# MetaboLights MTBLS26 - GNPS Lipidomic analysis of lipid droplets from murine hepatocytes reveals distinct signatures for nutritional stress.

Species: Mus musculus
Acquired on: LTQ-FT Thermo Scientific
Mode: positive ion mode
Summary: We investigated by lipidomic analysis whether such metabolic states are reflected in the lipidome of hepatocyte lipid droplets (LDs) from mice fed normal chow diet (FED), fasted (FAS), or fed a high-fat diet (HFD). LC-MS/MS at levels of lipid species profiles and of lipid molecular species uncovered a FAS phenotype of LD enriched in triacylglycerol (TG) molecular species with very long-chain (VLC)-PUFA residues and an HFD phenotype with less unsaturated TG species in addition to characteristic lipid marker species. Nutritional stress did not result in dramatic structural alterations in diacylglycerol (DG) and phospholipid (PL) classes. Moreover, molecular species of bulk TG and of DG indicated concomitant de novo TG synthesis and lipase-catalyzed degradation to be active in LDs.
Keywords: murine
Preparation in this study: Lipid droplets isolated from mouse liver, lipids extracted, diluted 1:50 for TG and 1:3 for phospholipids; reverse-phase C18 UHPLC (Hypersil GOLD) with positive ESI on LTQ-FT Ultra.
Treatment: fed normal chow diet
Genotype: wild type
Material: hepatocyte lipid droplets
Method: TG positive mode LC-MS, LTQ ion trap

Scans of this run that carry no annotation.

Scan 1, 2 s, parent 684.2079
428.992/1.00;340.987/0.32;354.963/0.18;666.212/0.07;666.867/0.06;266.989/0.05;221.185/0.03;617.045/0.02

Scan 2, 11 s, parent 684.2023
428.921/1.00;340.983/0.31;355.066/0.21;651.442/0.09;677.902/0.06;267.070/0.06;666.435/0.06;444.922/0.05;665.474/0.05;674.807/0.05

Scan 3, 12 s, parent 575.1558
556.599/1.00;546.045/0.48;566.422/0.34;565.834/0.27;565.295/0.26;449.367/0.22;557.368/0.22;549.179/0.18;553.286/0.15;530.540/0.12

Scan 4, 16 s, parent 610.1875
592.217/1.00;355.010/0.33;593.267/0.15;600.758/0.14;281.032/0.03;267.035/0.03;601.470/0.03;591.160/0.03

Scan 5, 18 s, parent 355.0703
336.900/1.00;266.950/0.83;261.048/0.42;168.996/0.25;336.206/0.24;286.938/0.11;285.032/0.09;308.998/0.08;323.142/0.07;219.009/0.06

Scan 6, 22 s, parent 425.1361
407.181/1.00;365.177/0.60;407.928/0.16;389.007/0.12;416.190/0.12;393.209/0.11;304.738/0.09;384.048/0.09;245.091/0.09;405.442/0.09

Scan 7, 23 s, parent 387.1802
104.955/1.00;280.976/0.33;126.943/0.19;262.963/0.16;265.023/0.09;118.933/0.09;144.923/0.05;369.029/0.05;245.081/0.05;96.978/0.05

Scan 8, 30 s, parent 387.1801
104.973/1.00;280.952/0.31;126.950/0.18;262.963/0.15;118.950/0.10;265.012/0.09;144.890/0.05;96.916/0.05;369.084/0.04;233.089/0.04

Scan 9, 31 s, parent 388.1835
104.995/1.00;106.090/0.64;281.959/0.33;126.905/0.23;264.033/0.16;280.962/0.16;262.941/0.11;266.069/0.10;128.015/0.09;118.935/0.08

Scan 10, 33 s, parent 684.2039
428.976/1.00;341.043/0.41;355.064/0.16;280.850/0.06;267.088/0.06;668.462/0.06;666.435/0.06;445.103/0.04;667.106/0.04;665.586/0.03

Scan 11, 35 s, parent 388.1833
104.959/1.00;105.971/0.53;281.961/0.29;126.940/0.19;280.957/0.18;263.914/0.12;118.988/0.10;370.139/0.09;262.926/0.09;266.074/0.08

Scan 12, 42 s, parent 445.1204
428.945/1.00;274.830/0.48;427.181/0.22;341.048/0.09

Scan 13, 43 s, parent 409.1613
391.318/1.00;368.264/0.41;379.280/0.28;392.277/0.25;363.039/0.23;381.144/0.16;352.150/0.15;199.955/0.13;370.772/0.12;282.860/0.11

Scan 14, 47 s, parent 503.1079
281.101/1.00;485.016/0.24;415.146/0.20;341.093/0.11;332.808/0.09;221.091/0.07;487.076/0.05;486.320/0.03;361.253/0.02;443.170/0.02

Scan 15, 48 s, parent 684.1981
428.889/1.00;341.040/0.31;355.095/0.20;666.797/0.06;281.059/0.03;576.597/0.03;221.220/0.03;266.996/0.02;445.045/0.02;545.083/0.02

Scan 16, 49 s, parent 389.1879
105.033/1.00;106.088/0.58;283.108/0.37;371.021/0.29;265.184/0.13;282.089/0.13;128.079/0.11;127.070/0.11;107.073/0.10;119.008/0.10

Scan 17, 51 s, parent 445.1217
428.936/1.00;274.779/0.29;427.133/0.17;341.093/0.10

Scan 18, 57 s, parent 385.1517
214.895/1.00;367.206/0.22;232.928/0.20;368.993/0.19;269.243/0.07;175.129/0.07;271.100/0.06;350.978/0.05;180.950/0.05;348.781/0.05

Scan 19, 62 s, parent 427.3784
315.204/1.00;269.056/0.86;287.040/0.29;128.904/0.29;409.424/0.15;408.718/0.13;299.005/0.12;110.962/0.09;410.971/0.07;301.018/0.06

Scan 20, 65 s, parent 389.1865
104.972/1.00;105.935/0.61;283.126/0.36;371.146/0.22;106.924/0.17;126.982/0.16;282.091/0.13;265.100/0.13;127.978/0.10;263.915/0.09

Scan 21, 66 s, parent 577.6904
560.190/1.00;355.125/0.16;414.997/0.11;281.057/0.09;221.215/0.09;561.058/0.08;523.808/0.07;559.203/0.06;517.353/0.05;521.001/0.03

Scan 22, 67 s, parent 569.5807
532.956/1.00;550.993/0.25;551.631/0.20;553.188/0.18;176.817/0.15;513.853/0.08;475.137/0.06;456.455/0.04;454.091/0.04;281.273/0.03

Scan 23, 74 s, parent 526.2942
508.073/1.00;385.320/0.65;509.124/0.13;341.250/0.06;311.377/0.04;293.297/0.04;227.279/0.02

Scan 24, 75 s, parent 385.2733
214.868/1.00;367.201/0.75;183.159/0.27;131.114/0.26;159.163/0.24;232.951/0.23;129.074/0.21;348.877/0.21;105.043/0.20;369.086/0.19

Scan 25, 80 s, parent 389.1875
104.976/1.00;105.929/0.81;283.154/0.31;282.107/0.18;118.976/0.15;106.988/0.15;127.032/0.15;265.050/0.12;120.103/0.09;128.053/0.07

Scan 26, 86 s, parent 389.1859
104.982/1.00;105.989/0.57;283.033/0.33;281.992/0.22;265.009/0.17;127.023/0.16;107.016/0.14;263.986/0.12;127.994/0.12;118.967/0.11

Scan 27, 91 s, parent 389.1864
104.988/1.00;105.982/0.67;283.142/0.52;371.119/0.19;127.067/0.13;247.120/0.12;282.189/0.11;266.956/0.10;107.089/0.09;144.944/0.09

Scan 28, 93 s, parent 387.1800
104.980/1.00;280.977/0.29;126.941/0.19;263.042/0.17;118.956/0.08;265.018/0.07;144.916/0.07;96.871/0.06;233.029/0.04;245.070/0.04

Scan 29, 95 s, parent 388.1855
104.964/1.00;105.960/0.49;281.962/0.34;127.028/0.24;263.944/0.16;281.004/0.15;266.163/0.11;127.854/0.08;263.000/0.07;145.021/0.07

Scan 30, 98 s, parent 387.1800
104.972/1.00;280.974/0.31;126.929/0.18;262.963/0.13;118.928/0.11;265.103/0.08;144.949/0.06;96.916/0.05;232.977/0.04;244.973/0.04

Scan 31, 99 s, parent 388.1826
104.975/1.00;105.969/0.61;282.123/0.28;281.010/0.21;127.009/0.19;264.075/0.19;370.168/0.14;266.135/0.11;119.055/0.11;128.034/0.09

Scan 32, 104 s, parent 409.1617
289.126/1.00;390.722/0.32;351.220/0.19;362.760/0.17;352.900/0.16;391.309/0.07;372.867/0.07;277.047/0.07;377.364/0.04;381.182/0.03

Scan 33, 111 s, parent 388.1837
104.920/1.00;105.964/0.54;281.958/0.34;281.040/0.17;264.069/0.17;126.892/0.16;266.097/0.10;127.912/0.09;119.082/0.07;263.041/0.06

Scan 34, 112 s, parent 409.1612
391.033/1.00;288.951/0.29;351.085/0.18;373.368/0.15;349.187/0.14;365.686/0.12;306.965/0.08;377.232/0.07;363.182/0.04;364.818/0.03

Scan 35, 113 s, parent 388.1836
104.970/1.00;105.959/0.63;281.976/0.38;126.870/0.22;280.999/0.17;369.982/0.16;264.006/0.13;266.115/0.11;263.101/0.10;145.002/0.09

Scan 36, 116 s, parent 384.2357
255.180/1.00;365.949/0.46;366.745/0.31;226.984/0.23;272.014/0.13;347.878/0.13;348.768/0.06;355.051/0.05;324.866/0.04;163.182/0.02

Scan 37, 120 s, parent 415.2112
118.997/1.00;326.928/0.31;295.124/0.14;132.955/0.08;341.082/0.05;397.197/0.05;127.038/0.04;173.048/0.04;276.933/0.03

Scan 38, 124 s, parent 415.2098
118.987/1.00;326.915/0.35;295.090/0.18;133.070/0.11;277.179/0.08;396.922/0.07;340.980/0.04;397.451/0.04;127.013/0.04;173.044/0.03

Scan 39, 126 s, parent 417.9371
400.955/1.00;399.399/0.69;175.002/0.56;372.089/0.46;373.895/0.35;344.079/0.30;399.963/0.28;330.101/0.21;195.223/0.16;328.951/0.16

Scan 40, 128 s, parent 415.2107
118.967/1.00;326.945/0.24;295.062/0.11;127.018/0.07;277.125/0.06;133.033/0.06;341.120/0.05;397.191/0.05;357.268/0.02;327.999/0.02

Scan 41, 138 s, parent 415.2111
118.950/1.00;326.918/0.32;295.101/0.16;132.974/0.09;127.063/0.06;276.977/0.05;397.086/0.04;341.099/0.04;398.982/0.04;279.262/0.03

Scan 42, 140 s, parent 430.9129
341.988/1.00;342.960/0.95;340.978/0.36;174.988/0.14;373.176/0.13;173.087/0.08;413.452/0.06;358.674/0.06;174.008/0.05;385.102/0.04

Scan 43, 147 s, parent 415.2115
118.993/1.00;326.952/0.33;295.089/0.17;397.087/0.12;126.980/0.08;340.981/0.06;173.009/0.06;133.038/0.06;279.149/0.04;145.059/0.03

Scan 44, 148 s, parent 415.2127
118.987/1.00;326.902/0.47;295.107/0.20;397.069/0.11;340.956/0.11;127.063/0.07;133.010/0.06;172.995/0.04;277.082/0.04;355.027/0.04

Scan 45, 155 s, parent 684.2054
428.928/1.00;340.929/0.19;355.100/0.19;666.390/0.11;266.949/0.04;221.250/0.03;358.795/0.03;415.046/0.02

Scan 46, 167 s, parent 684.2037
429.043/1.00;341.047/0.29;355.145/0.24;267.223/0.11;294.947/0.06;613.353/0.04

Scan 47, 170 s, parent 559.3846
277.104/1.00;447.248/0.72;547.041/0.33;177.104/0.27;515.182/0.19;403.290/0.19;133.118/0.19;321.221/0.17;275.223/0.16;165.058/0.14

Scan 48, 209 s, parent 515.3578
403.119/1.00;321.028/0.28;277.101/0.26;133.047/0.10;177.094/0.08;208.949/0.08;165.070/0.08;315.179/0.08;191.049/0.06;471.232/0.05

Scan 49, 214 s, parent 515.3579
403.107/1.00;321.060/0.35;277.112/0.27;132.992/0.12;209.056/0.11;177.050/0.08;233.246/0.08;279.189/0.08;427.247/0.08;303.279/0.07

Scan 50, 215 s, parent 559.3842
277.141/1.00;447.115/0.83;177.102/0.24;471.281/0.20;321.200/0.19;133.067/0.16;515.118/0.16;359.227/0.16;235.112/0.12;255.229/0.10

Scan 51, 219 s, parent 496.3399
478.320/1.00;183.998/0.63;451.199/0.15;283.199/0.03

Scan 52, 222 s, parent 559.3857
277.213/1.00;447.207/0.70;541.183/0.41;177.117/0.26;471.203/0.25;235.107/0.20;164.918/0.16;279.189/0.16;501.550/0.14;303.257/0.14

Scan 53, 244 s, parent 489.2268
383.043/1.00;293.026/0.82;369.081/0.61;229.007/0.45;119.021/0.36;264.991/0.32;400.957/0.30;207.089/0.25;209.064/0.23;247.146/0.21

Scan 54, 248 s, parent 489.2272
383.068/1.00;292.986/0.72;369.053/0.64;119.026/0.40;229.053/0.36;401.011/0.32;209.095/0.32;265.135/0.22;247.013/0.18;207.086/0.17

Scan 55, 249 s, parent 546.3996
529.187/1.00;528.369/0.26;184.088/0.11;403.257/0.02

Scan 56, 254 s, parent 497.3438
479.300/1.00;183.994/0.32;185.084/0.10;461.785/0.03;479.801/0.03

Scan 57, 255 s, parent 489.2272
400.978/1.00;383.145/0.72;293.152/0.53;369.181/0.45;119.113/0.38;471.230/0.37;265.094/0.26;247.118/0.22;209.154/0.22;228.971/0.20

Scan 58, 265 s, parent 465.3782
283.058/1.00;132.970/0.28;177.084/0.24;315.114/0.14;172.028/0.11;171.147/0.10;447.142/0.09;271.111/0.08;221.103/0.08;377.274/0.06

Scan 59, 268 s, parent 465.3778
283.095/1.00;132.934/0.25;177.109/0.17;271.032/0.15;315.124/0.12;447.378/0.10;172.209/0.09;171.172/0.08;421.148/0.07;195.161/0.04

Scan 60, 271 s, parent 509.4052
327.103/1.00;315.162/0.30;133.025/0.27;177.094/0.21;368.281/0.20;491.304/0.17;271.192/0.12;221.080/0.11;465.312/0.09;441.039/0.09

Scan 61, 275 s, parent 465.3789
283.073/1.00;132.938/0.24;177.068/0.19;271.140/0.15;315.192/0.13;447.135/0.10;221.188/0.07;377.244/0.06;429.016/0.06;265.202/0.06

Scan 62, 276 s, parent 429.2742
340.945/1.00;172.913/0.41;309.266/0.30;310.323/0.13;371.212/0.13;358.705/0.07;114.886/0.06;131.908/0.05;411.114/0.04;155.996/0.03

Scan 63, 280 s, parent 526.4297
509.190/1.00;508.172/0.15;327.231/0.10;465.382/0.05

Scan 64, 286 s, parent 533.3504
516.175/1.00;475.499/0.59;524.463/0.41;465.078/0.40;515.256/0.32;486.808/0.30;469.096/0.24;504.994/0.22;236.172/0.22;413.315/0.21

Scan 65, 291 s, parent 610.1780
354.978/1.00;425.398/0.21;592.284/0.13;281.073/0.12;221.138/0.10;183.996/0.09;267.001/0.07;371.034/0.05;283.293/0.04;563.923/0.03

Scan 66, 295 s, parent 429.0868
340.945/1.00;172.891/0.52;371.146/0.22;309.372/0.09;322.374/0.08;358.721/0.08;131.978/0.07;156.023/0.06;114.933/0.06;310.265/0.04

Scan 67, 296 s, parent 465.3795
283.149/1.00;447.148/0.40;133.094/0.20;270.976/0.20;176.991/0.18;349.087/0.13;239.147/0.08;397.130/0.08;265.186/0.06;383.443/0.06

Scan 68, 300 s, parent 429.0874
340.976/1.00;172.961/0.62;371.157/0.23;322.361/0.11;131.982/0.09;309.326/0.07;114.917/0.07;155.896/0.05;310.301/0.04;411.242/0.04

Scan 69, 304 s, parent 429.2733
340.984/1.00;172.904/0.56;371.143/0.20;358.693/0.08;155.989/0.07;114.940/0.07;131.990/0.06;325.360/0.04;410.993/0.03;309.329/0.03

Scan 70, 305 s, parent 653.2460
634.489/1.00;635.392/0.96;184.160/0.34;546.470/0.28;407.352/0.24;584.923/0.23;177.007/0.21;511.501/0.18;526.587/0.17;264.906/0.16

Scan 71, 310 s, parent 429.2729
340.953/1.00;172.949/0.61;371.277/0.18;114.936/0.07;131.958/0.07;156.044/0.05;309.327/0.04;411.098/0.03

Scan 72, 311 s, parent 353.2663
335.258/1.00;312.107/0.74;336.211/0.67;216.865/0.45;284.930/0.40;177.186/0.27;164.898/0.26;287.089/0.24;334.737/0.23;294.990/0.22

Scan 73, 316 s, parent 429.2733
340.962/1.00;172.939/0.81;371.146/0.21;131.894/0.11;155.981/0.11;114.888/0.10;358.811/0.09;309.272/0.03;411.045/0.03

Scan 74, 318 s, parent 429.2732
340.979/1.00;172.932/0.81;371.223/0.21;131.896/0.11;114.847/0.09;155.884/0.08;358.696/0.07;411.081/0.05;309.318/0.03;322.326/0.03

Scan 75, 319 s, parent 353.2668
312.068/1.00;335.000/0.52;294.994/0.39;309.111/0.24;216.906/0.12;284.904/0.11;325.234/0.08;106.956/0.07;177.225/0.07;303.228/0.07

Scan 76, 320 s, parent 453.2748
395.039/1.00;435.195/0.19;336.975/0.11;385.034/0.11;436.317/0.09;367.094/0.06;325.402/0.04;407.013/0.04;397.378/0.04;341.189/0.04

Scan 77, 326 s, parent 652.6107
634.272/1.00;635.192/0.70;467.412/0.51;184.159/0.40;635.797/0.21;643.919/0.20;185.087/0.18;488.960/0.17;642.959/0.11;595.128/0.10

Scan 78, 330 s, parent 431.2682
174.933/1.00;342.961/0.57;373.179/0.29;311.296/0.26;116.875/0.21;133.973/0.14;158.014/0.13;341.984/0.11;312.264/0.11;341.000/0.07

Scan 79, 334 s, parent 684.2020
428.980/1.00;341.017/0.32;355.002/0.24;221.185/0.08;266.869/0.08;666.580/0.05;638.252/0.05;663.999/0.04;616.459/0.04;648.787/0.04

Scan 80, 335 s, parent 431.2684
174.922/1.00;343.035/0.54;311.307/0.23;373.132/0.23;157.987/0.13;116.932/0.12;341.076/0.09;341.948/0.08;312.386/0.06;133.977/0.05

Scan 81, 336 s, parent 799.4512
762.743/1.00;731.229/0.18;731.864/0.16;767.324/0.16;711.054/0.15;713.782/0.13;745.494/0.12;756.679/0.12;780.680/0.11;558.727/0.08

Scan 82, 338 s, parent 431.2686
174.928/1.00;342.948/0.49;373.272/0.32;311.257/0.20;157.853/0.14;116.979/0.13;324.385/0.12;133.992/0.09;312.297/0.08;341.054/0.07

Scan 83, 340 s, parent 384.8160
255.100/1.00;367.234/0.62;366.441/0.46;324.235/0.38;316.855/0.33;326.991/0.33;368.242/0.19;227.140/0.14;177.092/0.13;325.141/0.13

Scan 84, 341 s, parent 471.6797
452.985/1.00;403.171/0.97;359.206/0.66;187.914/0.26;462.359/0.19;149.131/0.19;426.224/0.17;371.204/0.15;410.970/0.14;413.136/0.13

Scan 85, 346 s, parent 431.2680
174.948/1.00;373.185/0.28;343.043/0.25;116.959/0.15;157.889/0.12;311.256/0.11;173.055/0.06;133.939/0.06;324.365/0.05;173.929/0.05

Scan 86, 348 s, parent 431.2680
174.939/1.00;342.965/0.28;373.171/0.27;157.864/0.15;116.951/0.13;311.297/0.09;133.967/0.09;413.296/0.05;172.921/0.05;174.077/0.04

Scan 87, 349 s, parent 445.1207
428.940/1.00;427.243/0.11;341.068/0.11;377.132/0.07;274.915/0.05;188.039/0.05;301.296/0.04;426.428/0.03

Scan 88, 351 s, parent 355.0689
266.927/1.00;295.184/0.15;284.909/0.13;337.117/0.07;280.994/0.04;296.969/0.04;339.037/0.04

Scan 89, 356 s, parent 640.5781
623.359/1.00;622.561/0.37;499.178/0.33;584.768/0.24;595.115/0.18;605.138/0.17;371.227/0.17;321.139/0.16;573.224/0.16;594.224/0.16

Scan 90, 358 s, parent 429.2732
340.928/1.00;172.920/0.73;371.276/0.18;114.889/0.10;131.899/0.08;155.993/0.07;360.899/0.02;411.430/0.02

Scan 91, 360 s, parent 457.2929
172.904/1.00;399.057/0.94;401.156/0.45;341.162/0.24;114.900/0.17;155.954/0.16;131.985/0.10;327.206/0.04;389.161/0.04;439.486/0.02

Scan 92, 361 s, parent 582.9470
565.260/1.00;515.134/0.35;564.453/0.23;537.044/0.20;283.316/0.18;532.322/0.18;522.131/0.12;536.404/0.12;498.364/0.05;338.000/0.05

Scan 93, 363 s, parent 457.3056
172.934/1.00;399.141/0.90;401.320/0.33;341.070/0.23;114.958/0.14;131.868/0.14;155.893/0.12;439.215/0.06;389.082/0.03

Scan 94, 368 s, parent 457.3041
172.948/1.00;399.161/0.56;401.184/0.43;114.912/0.14;131.959/0.13;155.922/0.13;341.163/0.10;439.030/0.05;388.956/0.02

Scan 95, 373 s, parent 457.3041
172.924/1.00;399.241/0.42;401.197/0.34;114.863/0.17;132.020/0.14;156.049/0.12;439.138/0.07;341.256/0.04

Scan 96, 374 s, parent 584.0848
567.281/1.00;566.216/0.52;523.956/0.42;525.381/0.38;311.337/0.26;565.313/0.26;516.201/0.25;537.909/0.24;471.132/0.19;476.953/0.17

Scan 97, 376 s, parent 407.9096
239.143/1.00;151.074/0.64;389.294/0.58;362.092/0.51;390.116/0.44;319.236/0.40;340.092/0.28;132.990/0.26;292.217/0.23;351.135/0.19

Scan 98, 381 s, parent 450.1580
237.086/1.00;236.027/0.57;431.775/0.29;382.109/0.14;365.184/0.07;256.232/0.05;392.218/0.04;405.964/0.04;266.040/0.04;391.141/0.03

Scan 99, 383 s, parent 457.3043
172.941/1.00;399.215/0.34;114.945/0.14;131.986/0.14;155.864/0.12;438.999/0.05;401.223/0.05

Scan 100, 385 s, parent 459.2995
174.931/1.00;401.184/0.62;158.029/0.19;133.976/0.13;441.074/0.12;117.003/0.11;390.856/0.10;172.896/0.07;174.140/0.04;131.960/0.03
